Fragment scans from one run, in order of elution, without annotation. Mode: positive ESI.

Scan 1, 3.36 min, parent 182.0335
(182.0328, 100%) | (136.0474, 48%) | (80.0117, 30%) | (159.8963, 28%) | (125.9903, 26%) | (163.0199, 16%) | (94.0249, 16%) | (115.9467, 15%) | (155.0480, 15%) | (159.9765, 14%) | (139.0668, 14%) | (176.9005, 14%) | (96.0033, 13%) | (138.0695, 13%).

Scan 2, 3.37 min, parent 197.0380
(197.0369, 100%) | (169.0539, 14%) | (100.0297, 9%) | (154.0025, 6%) | (152.9940, 6%) | (179.0351, 4%) | (93.0267, 3%) | (108.0307, 3%) | (144.9370, 3%) | (151.0815, 3%) | (152.0336, 3%) | (143.0069, 3%) | (171.9931, 3%) | (127.0285, 3%).

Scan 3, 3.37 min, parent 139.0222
(139.0234, 100%) | (121.0210, 24%) | (109.0255, 14%) | (108.0296, 10%) | (105.9854, 9%) | (84.0385, 7%) | (94.0234, 7%) | (104.9815, 6%) | (117.9049, 6%) | (116.9392, 5%) | (96.0240, 4%).

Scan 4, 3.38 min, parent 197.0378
(197.0377, 100%) | (169.0555, 11%) | (152.0360, 10%) | (124.0557, 9%) | (96.0008, 8%) | (141.0791, 8%) | (98.0148, 7%) | (126.0256, 5%) | (100.0310, 5%) | (154.0010, 4%) | (178.0014, 4%) | (191.8916, 4%) | (94.0189, 4%) | (95.0421, 3%).

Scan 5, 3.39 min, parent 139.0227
(139.0213, 100%) | (121.0198, 14%) | (109.0248, 9%) | (113.9200, 8%) | (111.9866, 5%) | (78.8895, 4%) | (98.0092, 4%) | (127.8963, 3%) | (96.0223, 3%) | (113.0427, 3%) | (84.9167, 2%) | (110.0332, 2%).

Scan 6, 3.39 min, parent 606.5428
(230.0092, 100%) | (136.0129, 44%) | (344.0240, 37%) | (365.0512, 29%) | (583.0592, 21%) | (337.0730, 17%) | (472.0285, 14%) | (594.0496, 13%) | (227.0009, 12%) | (86.0579, 11%) | (245.0161, 11%) | (155.0089, 11%) | (366.0508, 10%) | (345.0286, 10%).

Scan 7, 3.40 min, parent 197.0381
(197.0381, 100%) | (154.0025, 14%) | (169.0548, 11%) | (124.0604, 8%) | (150.0618, 6%) | (83.8938, 6%) | (100.0271, 4%) | (123.0607, 4%) | (144.9679, 4%) | (181.0232, 4%) | (98.0177, 3%) | (183.0098, 3%) | (142.0556, 3%).

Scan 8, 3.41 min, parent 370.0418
(273.0097, 100%) | (229.0495, 73%) | (300.9920, 68%) | (177.9801, 52%) | (205.9622, 32%) | (274.0138, 17%) | (183.0653, 16%) | (301.9930, 14%) | (86.0561, 13%) | (230.0526, 9%) | (159.9774, 8%) | (187.9590, 7%) | (206.9623, 5%) | (211.0447, 5%).

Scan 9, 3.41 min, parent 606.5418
(230.0073, 100%) | (136.0137, 43%) | (344.0232, 20%) | (365.0512, 19%) | (337.0720, 18%) | (231.0114, 16%) | (183.0637, 16%) | (583.0583, 14%) | (345.0323, 12%) | (245.0130, 11%) | (86.0550, 10%) | (229.0508, 9%) | (183.0314, 8%) | (140.0457, 7%).

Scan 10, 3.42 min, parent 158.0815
(158.0809, 100%) | (133.9187, 14%) | (90.9058, 12%) | (133.9558, 11%) | (86.0570, 10%) | (128.9998, 8%) | (141.8886, 7%) | (146.8919, 6%).

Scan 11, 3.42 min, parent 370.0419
(273.0096, 100%) | (229.0497, 78%) | (300.9927, 74%) | (177.9797, 39%) | (205.9608, 23%) | (274.0102, 17%) | (183.0641, 17%) | (301.9973, 17%) | (86.0580, 12%) | (230.0521, 7%) | (178.9810, 6%) | (211.0479, 6%) | (132.0405, 6%) | (187.9599, 6%).

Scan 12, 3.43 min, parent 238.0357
(238.0337, 100%) | (178.0444, 57%) | (109.0151, 12%) | (179.0464, 7%) | (148.0060, 6%) | (178.0072, 6%) | (135.0405, 6%) | (137.0297, 5%) | (81.0282, 4%) | (104.9948, 4%) | (162.0169, 4%) | (181.9324, 4%) | (110.0107, 4%) | (164.9636, 4%).

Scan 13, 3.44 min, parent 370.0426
(273.0113, 100%) | (229.0513, 67%) | (177.9790, 44%) | (300.9936, 44%) | (205.9644, 28%) | (86.0574, 17%) | (183.0650, 15%) | (274.0089, 13%) | (230.0567, 12%) | (211.0473, 10%) | (301.9985, 9%) | (187.9585, 9%) | (159.9757, 6%) | (242.0274, 6%).

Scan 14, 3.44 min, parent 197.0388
(197.0383, 100%) | (154.0035, 15%) | (169.0572, 10%) | (98.0169, 7%) | (130.0049, 5%) | (108.0202, 4%) | (124.0541, 4%) | (134.9144, 4%) | (165.0094, 4%) | (133.9064, 3%) | (136.9529, 3%) | (137.0724, 3%) | (152.9872, 3%) | (110.0113, 3%).

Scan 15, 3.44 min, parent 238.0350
(238.0367, 100%) | (178.0419, 74%) | (136.0505, 19%) | (218.0539, 13%) | (99.0355, 11%) | (198.9905, 9%) | (135.9860, 9%) | (152.0358, 9%) | (149.0201, 8%) | (177.9934, 8%) | (177.0194, 8%) | (95.9996, 8%) | (101.9378, 7%) | (120.0678, 7%).

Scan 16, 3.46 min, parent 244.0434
(120.0254, 100%) | (86.0567, 90%) | (132.0410, 85%) | (113.0102, 51%) | (154.0042, 41%) | (198.0577, 34%) | (148.0086, 27%) | (111.9936, 24%) | (95.0433, 21%) | (141.0223, 21%) | (158.9452, 21%) | (162.0154, 20%) | (197.0396, 19%) | (127.0243, 19%).

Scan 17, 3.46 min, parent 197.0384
(197.0383, 100%) | (169.0584, 18%) | (98.0150, 6%) | (154.0139, 4%) | (141.0723, 3%) | (95.0135, 3%) | (138.9506, 3%) | (138.9762, 3%) | (154.8949, 3%) | (152.9856, 2%) | (153.9916, 2%) | (178.0071, 2%) | (125.0524, 2%) | (124.9439, 2%).

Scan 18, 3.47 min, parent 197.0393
(197.0390, 100%) | (154.0058, 18%) | (169.0543, 12%) | (98.0177, 8%) | (154.8759, 7%) | (141.0756, 7%) | (124.0546, 6%) | (133.9086, 5%) | (97.0132, 4%) | (180.0434, 4%) | (80.9943, 4%) | (154.9003, 3%) | (111.0619, 3%) | (190.9537, 3%).

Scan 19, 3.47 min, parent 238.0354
(238.0354, 100%) | (178.0418, 88%) | (148.0063, 14%) | (109.0125, 10%) | (179.0432, 9%) | (136.0503, 8%) | (209.0147, 7%) | (196.0475, 5%) | (110.0512, 4%) | (121.0323, 4%) | (135.9456, 4%) | (145.0363, 4%) | (154.0515, 4%) | (119.0346, 4%).

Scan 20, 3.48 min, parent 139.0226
(139.0226, 100%) | (121.0193, 30%) | (109.0221, 20%) | (110.0306, 9%) | (101.9028, 4%).

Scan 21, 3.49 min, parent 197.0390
(197.0422, 100%) | (154.0016, 29%) | (98.0151, 14%) | (124.0579, 11%) | (169.0531, 10%) | (150.8884, 6%) | (153.0006, 6%) | (113.0091, 5%) | (136.0629, 5%) | (95.0141, 4%) | (156.0400, 4%) | (123.0389, 4%) | (125.0140, 4%) | (151.9096, 4%).

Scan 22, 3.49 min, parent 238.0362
(238.0353, 100%) | (178.0405, 90%) | (136.0480, 13%) | (155.0249, 9%) | (164.0338, 9%) | (91.0154, 8%) | (109.0226, 8%) | (214.1650, 8%) | (214.9796, 8%) | (215.0222, 7%) | (136.0083, 7%) | (197.9616, 6%) | (150.0158, 6%) | (162.0161, 6%).

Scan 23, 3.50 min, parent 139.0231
(139.0238, 100%) | (121.0209, 35%) | (109.0258, 20%) | (108.0204, 8%) | (96.0250, 8%) | (122.9773, 8%) | (117.8766, 7%) | (97.0273, 6%) | (99.0349, 6%) | (122.0207, 5%) | (115.9128, 4%) | (121.9520, 3%).

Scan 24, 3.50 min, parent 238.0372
(238.0374, 100%) | (178.0386, 62%) | (136.0504, 29%) | (179.0485, 22%) | (179.9983, 21%) | (178.0116, 18%) | (122.0063, 17%) | (138.0340, 17%) | (148.9986, 17%) | (220.0000, 16%) | (164.9949, 15%) | (233.9729, 15%) | (189.0454, 14%) | (176.8278, 13%).

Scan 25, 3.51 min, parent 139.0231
(139.0244, 100%) | (121.0206, 47%) | (109.0266, 10%) | (105.9835, 8%) | (119.9687, 6%) | (94.0208, 5%) | (110.0151, 4%) | (96.0026, 4%) | (98.9082, 4%) | (121.0703, 4%).

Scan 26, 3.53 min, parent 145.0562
(89.0192, 100%) | (145.0589, 44%) | (84.9210, 37%) | (103.0276, 21%) | (98.9991, 15%) | (132.9787, 11%) | (90.0200, 9%) | (132.0114, 9%) | (125.9258, 8%) | (116.0163, 8%) | (121.9650, 8%) | (75.0098, 7%) | (138.9704, 7%) | (103.8477, 6%).

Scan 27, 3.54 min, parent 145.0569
(145.0570, 100%) | (89.0186, 73%) | (103.0281, 30%) | (97.0582, 12%) | (98.9978, 11%) | (83.0468, 11%) | (83.0125, 9%) | (87.0048, 9%) | (84.0511, 8%) | (130.0281, 7%) | (103.9610, 6%) | (121.8812, 5%) | (109.0556, 5%) | (121.9617, 4%).

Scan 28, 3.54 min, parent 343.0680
(118.0353, 100%) | (86.0579, 89%) | (198.0581, 83%) | (132.0420, 48%) | (119.0375, 17%) | (76.9697, 17%) | (110.0191, 16%) | (85.0270, 15%) | (243.0267, 14%) | (169.0243, 14%) | (305.7494, 14%) | (84.9226, 13%) | (236.9861, 13%) | (226.0409, 12%).

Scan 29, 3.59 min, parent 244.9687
(244.9689, 100%) | (154.0013, 7%) | (120.0290, 6%) | (124.0309, 4%) | (98.0150, 3%) | (121.0293, 2%) | (236.9909, 2%) | (118.0311, 2%) | (107.0282, 2%) | (232.9732, 2%) | (155.0153, 2%) | (136.0059, 2%) | (95.0438, 2%) | (180.0201, 2%).

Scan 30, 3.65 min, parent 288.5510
(287.0114, 100%) | (223.0588, 20%) | (251.0381, 14%) | (110.0215, 12%) | (116.0143, 10%) | (178.0585, 10%) | (244.9880, 9%) | (242.0475, 8%) | (86.0573, 8%) | (227.1008, 6%) | (111.0070, 5%) | (142.0218, 5%) | (200.0139, 5%) | (110.0031, 4%).

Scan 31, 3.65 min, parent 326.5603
(185.0794, 100%) | (244.0204, 67%) | (197.0402, 43%) | (86.0571, 41%) | (213.0596, 28%) | (296.8848, 23%) | (84.0062, 22%) | (310.0683, 19%) | (171.0374, 15%) | (299.8986, 15%) | (325.0499, 15%) | (224.8641, 14%) | (221.9756, 14%) | (318.9401, 13%).

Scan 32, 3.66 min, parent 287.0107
(287.0089, 100%) | (116.0192, 37%) | (244.9862, 24%) | (223.0571, 14%) | (110.0217, 13%) | (86.0559, 10%) | (130.0087, 8%) | (120.0271, 7%) | (241.9743, 7%) | (88.0362, 7%) | (242.0353, 7%) | (263.0383, 6%) | (183.0664, 6%) | (162.0273, 6%).

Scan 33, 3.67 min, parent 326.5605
(244.0196, 100%) | (86.0555, 44%) | (169.0560, 34%) | (310.0718, 25%) | (185.0765, 24%) | (147.0130, 18%) | (227.0019, 15%) | (213.0682, 15%) | (311.0833, 15%) | (244.0666, 11%) | (120.9832, 11%) | (130.9983, 11%) | (116.0305, 10%) | (195.0619, 10%).

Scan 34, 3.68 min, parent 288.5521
(287.0125, 100%) | (110.0199, 59%) | (116.0192, 36%) | (251.0354, 28%) | (86.0521, 16%) | (120.0288, 14%) | (178.0501, 14%) | (169.0359, 12%) | (229.0395, 11%) | (86.0684, 11%) | (122.9207, 11%) | (277.9831, 10%) | (133.0019, 10%) | (274.0717, 10%).

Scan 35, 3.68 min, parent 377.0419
(120.0278, 100%) | (148.0109, 53%) | (166.0136, 52%) | (168.0039, 25%) | (118.0366, 24%) | (241.9725, 23%) | (184.0475, 20%) | (185.0549, 20%) | (263.0255, 19%) | (316.0305, 15%) | (362.0204, 15%) | (169.0163, 15%) | (102.0074, 14%) | (156.0351, 14%).

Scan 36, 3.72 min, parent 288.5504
(110.0230, 100%) | (251.0427, 78%) | (86.0565, 29%) | (116.0225, 27%) | (242.0456, 20%) | (263.0903, 18%) | (201.0330, 16%) | (110.0479, 15%) | (181.0260, 15%) | (263.9660, 15%) | (270.7792, 14%) | (261.9840, 14%) | (223.0655, 14%) | (84.9949, 13%).

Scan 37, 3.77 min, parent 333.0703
(220.0373, 100%) | (174.0495, 46%) | (187.9861, 39%) | (205.0052, 35%) | (221.0385, 22%) | (234.0476, 16%) | (159.0238, 16%) | (145.0210, 13%) | (169.9846, 13%) | (119.0211, 9%) | (192.0575, 9%) | (330.9705, 9%) | (116.9681, 9%) | (227.0130, 8%).

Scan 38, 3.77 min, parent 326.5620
(98.9417, 100%) | (244.0213, 95%) | (86.0615, 33%) | (174.9147, 24%) | (310.0732, 22%) | (129.9939, 19%) | (185.0897, 19%) | (186.0616, 18%) | (167.0214, 16%) | (245.0351, 14%) | (157.0906, 12%) | (147.0088, 11%) | (172.9122, 11%) | (295.9939, 11%).

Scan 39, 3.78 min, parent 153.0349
(153.0375, 100%) | (135.0326, 22%) | (120.0157, 15%) | (144.9158, 13%) | (84.9225, 12%) | (123.0389, 12%) | (124.0196, 12%) | (128.0424, 12%) | (96.9863, 11%) | (122.0307, 11%) | (113.9148, 10%) | (123.0225, 6%) | (126.0104, 6%) | (126.9050, 5%).

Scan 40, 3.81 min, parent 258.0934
(132.0438, 100%) | (86.0588, 87%) | (127.0555, 18%) | (87.0617, 13%) | (258.0938, 9%) | (109.0510, 5%) | (133.0475, 4%) | (128.0662, 4%) | (202.9798, 4%) | (210.9522, 3%) | (156.0210, 3%) | (198.9896, 3%) | (241.1003, 3%) | (236.0370, 2%).

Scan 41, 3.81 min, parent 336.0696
(182.0016, 100%) | (136.0158, 90%) | (164.9823, 30%) | (122.9902, 12%) | (137.0195, 11%) | (118.9969, 9%) | (155.0729, 8%) | (280.0751, 7%) | (85.0627, 6%) | (183.0075, 6%) | (86.0577, 6%) | (119.9983, 5%) | (146.9734, 5%) | (118.0144, 5%).

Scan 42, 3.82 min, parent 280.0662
(280.0658, 100%) | (242.9939, 8%) | (214.9426, 7%) | (188.9006, 7%) | (123.0314, 5%) | (212.9001, 5%) | (233.0299, 5%) | (136.0162, 4%).

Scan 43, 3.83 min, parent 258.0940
(132.0439, 100%) | (86.0591, 76%) | (127.0569, 21%) | (212.1101, 6%) | (133.0466, 5%) | (109.0505, 4%) | (87.0620, 3%) | (258.0920, 3%) | (132.0012, 2%) | (132.0101, 2%) | (215.0075, 2%) | (213.1054, 2%).

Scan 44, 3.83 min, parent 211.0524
(211.0515, 100%) | (86.0582, 15%) | (183.0682, 13%) | (98.0171, 11%) | (187.0224, 8%) | (154.0008, 5%) | (126.8713, 4%) | (141.0381, 3%) | (155.0906, 3%) | (114.0407, 3%) | (197.0293, 3%) | (187.2182, 3%) | (113.0211, 3%) | (194.0325, 3%).

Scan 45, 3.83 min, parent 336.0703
(182.0013, 100%) | (136.0159, 94%) | (164.9815, 37%) | (122.9916, 33%) | (91.0151, 15%) | (155.0814, 12%) | (116.0230, 10%) | (85.0663, 10%) | (244.0273, 8%) | (290.0877, 8%) | (146.9810, 8%) | (81.0365, 7%) | (95.0433, 7%) | (236.9265, 7%).

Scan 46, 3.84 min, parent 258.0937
(132.0437, 100%) | (86.0583, 47%) | (133.0481, 13%) | (109.0543, 8%) | (127.0574, 8%) | (136.0142, 7%) | (98.0531, 6%) | (198.0681, 5%) | (116.9383, 5%) | (110.0196, 4%) | (168.9947, 4%) | (126.9146, 4%) | (216.9421, 4%) | (216.9771, 4%).

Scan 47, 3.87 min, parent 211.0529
(211.0531, 100%) | (86.0611, 10%) | (183.0719, 8%) | (98.0160, 5%) | (138.0671, 4%) | (154.0067, 2%) | (155.0846, 2%) | (114.0464, 2%) | (174.9603, 2%) | (153.0392, 2%) | (167.0855, 2%) | (187.0041, 2%) | (76.8934, 1%) | (152.9818, 1%).

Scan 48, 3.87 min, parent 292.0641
(120.0285, 100%) | (166.0137, 91%) | (127.0571, 15%) | (167.0194, 12%) | (121.0276, 4%) | (103.0089, 4%) | (109.0544, 3%) | (104.0122, 3%).

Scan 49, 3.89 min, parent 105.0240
(105.0251, 100%) | (79.0188, 22%) | (103.0090, 17%) | (81.0027, 3%) | (95.0056, 2%) | (77.0042, 2%).

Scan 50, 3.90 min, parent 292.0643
(166.0139, 100%) | (120.0280, 93%) | (127.0564, 13%) | (167.0137, 8%) | (246.0811, 5%) | (127.0396, 4%) | (121.0359, 4%) | (109.0529, 3%) | (148.9951, 3%) | (119.9995, 3%) | (122.0182, 3%) | (232.9708, 2%) | (98.9411, 2%) | (288.9885, 2%).

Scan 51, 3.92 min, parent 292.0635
(166.0135, 100%) | (120.0288, 88%) | (251.1716, 17%) | (132.0206, 15%) | (198.0423, 13%) | (244.9932, 13%) | (190.9351, 12%) | (121.0333, 11%) | (188.9250, 10%) | (124.9846, 10%) | (207.0066, 10%) | (178.0172, 9%) | (268.7570, 9%) | (289.9729, 9%).

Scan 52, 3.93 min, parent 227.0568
(227.0589, 100%) | (181.0172, 18%) | (161.9341, 12%) | (145.9060, 6%) | (178.9754, 6%) | (120.0179, 6%) | (194.0037, 6%) | (81.0086, 6%) | (216.8518, 5%) | (85.0022, 5%) | (136.0536, 5%) | (139.0389, 5%) | (142.0164, 5%) | (142.9911, 5%).

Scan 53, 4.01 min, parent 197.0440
(197.0454, 100%) | (169.0605, 16%) | (154.0083, 14%) | (179.0196, 8%) | (174.9018, 7%) | (125.9905, 7%) | (115.8785, 7%) | (186.0308, 6%) | (152.9989, 5%) | (110.0139, 5%) | (127.0296, 5%) | (186.0069, 5%) | (135.9498, 4%) | (151.0131, 4%).

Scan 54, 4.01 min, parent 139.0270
(139.0265, 100%) | (121.0247, 27%) | (110.0051, 11%) | (135.9735, 8%) | (82.0316, 7%) | (116.9163, 5%) | (133.8876, 5%).

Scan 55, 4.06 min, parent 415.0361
(119.0346, 100%) | (135.0215, 17%) | (120.0397, 10%) | (107.0384, 7%) | (147.0033, 4%) | (136.0254, 3%) | (116.0207, 3%) | (293.9706, 3%) | (129.0013, 3%) | (372.0814, 2%) | (104.0205, 2%) | (154.0222, 2%) | (120.0083, 2%).

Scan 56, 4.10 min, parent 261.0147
(261.0110, 100%) | (136.0177, 68%) | (155.0163, 24%) | (137.0178, 15%) | (196.9232, 13%) | (258.8193, 13%) | (144.9887, 12%) | (219.0186, 12%) | (161.9382, 12%) | (188.0527, 11%) | (244.0127, 10%) | (98.0178, 10%) | (250.0141, 10%) | (137.9095, 9%).

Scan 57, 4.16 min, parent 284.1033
(86.0610, 100%) | (132.0452, 72%) | (135.0577, 32%) | (133.0284, 16%) | (267.0806, 13%) | (250.9980, 12%) | (158.0118, 12%) | (103.0084, 10%) | (238.1212, 10%) | (116.0204, 9%) | (223.1559, 9%) | (136.0626, 9%) | (241.0280, 9%) | (228.0480, 8%).

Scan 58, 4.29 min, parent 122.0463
(105.0267, 100%) | (122.0449, 14%) | (106.0301, 12%).

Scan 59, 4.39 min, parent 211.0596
(211.0596, 100%) | (86.0599, 14%) | (98.0215, 6%) | (183.0768, 4%) | (165.0714, 4%) | (192.9725, 3%) | (184.0784, 2%) | (183.0399, 2%) | (193.8879, 2%) | (127.0303, 2%) | (111.9826, 1%) | (168.0173, 1%) | (114.0449, 1%) | (173.9977, 1%).

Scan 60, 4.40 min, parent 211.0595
(211.0596, 100%) | (86.0626, 13%) | (183.0752, 13%) | (98.0192, 5%) | (154.0126, 4%) | (125.9348, 3%) | (115.0503, 3%) | (150.0128, 2%) | (87.0681, 2%) | (86.0343, 2%) | (165.0805, 2%) | (97.0607, 2%) | (84.9176, 2%) | (139.9720, 2%).

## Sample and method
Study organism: Escherichia coli
MS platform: maXis 4G
Medium: tryptic soy broth
Material: culture supernatant
Extract: solid-phase extraction, methanol eluate
Project: AMG Bloom Attack
MassIVE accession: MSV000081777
